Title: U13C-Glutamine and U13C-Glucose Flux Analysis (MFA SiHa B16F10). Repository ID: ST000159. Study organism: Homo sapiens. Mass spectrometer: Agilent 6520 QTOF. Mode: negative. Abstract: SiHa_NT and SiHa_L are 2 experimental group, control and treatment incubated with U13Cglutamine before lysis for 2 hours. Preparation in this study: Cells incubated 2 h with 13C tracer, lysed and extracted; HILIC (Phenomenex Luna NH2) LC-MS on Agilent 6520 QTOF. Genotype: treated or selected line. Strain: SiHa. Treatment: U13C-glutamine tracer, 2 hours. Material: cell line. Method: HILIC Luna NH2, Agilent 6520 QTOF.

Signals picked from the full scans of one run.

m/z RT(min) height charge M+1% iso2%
358.943 11.93 4.3e3 - - -
358.935 11.99 3.8e3 - - -
176.983 12.01 2.0e4 - - -
368.976 12.01 4.0e3 - - -
286.973 12.04 4.5e3 - - -
246.981 12.06 1.1e4 - - -
358.943 12.16 3.7e3 - - -
204.970 12.19 4.1e3 - - -
173.104 12.23 6.3e3 - - -
181.009 12.23 4.0e3 - - -
198.965 12.34 5.8e3 - - -
248.973 12.48 3.5e3 - - -
228.931 12.78 5.0e3 - - -
254.960 12.91 6.1e3 - - -
167.021 12.98 5.1e3 1 10 -
116.963 13.03 6.7e3 - - -
294.903 13.03 5.6e3 - - -
154.947 13.04 1.8e4 - - -
188.939 13.04 1.2e4 - - -
156.953 13.08 5.0e3 - - -
136.937 13.13 5.4e3 - - -
122.968 13.14 4.9e3 - - -
333.060 13.16 8.0e3 - - -
194.940 13.16 6.4e3 - - -
194.006 13.29 3.5e3 - - -
154.013 13.33 2.1e4 - - -
158.027 13.34 1.4e4 - - -
313.046 13.34 4.1e3 - - -
115.006 13.36 5.6e3 - - -
134.038 13.38 1.7e4 - - -
295.078 13.39 4.8e3 - - -
289.060 13.39 3.7e3 - - -
136.045 13.41 7.8e4 - - -
291.065 13.41 1.4e4 1 12 17
287.051 13.41 1.1e4 1 16 -
132.032 13.43 1.1e5 - - -
135.042 13.43 1.4e4 - - -
327.063 13.43 4.3e3 - - -
332.079 13.44 4.9e3 - - -
350.047 13.44 4.7e3 1 15 -
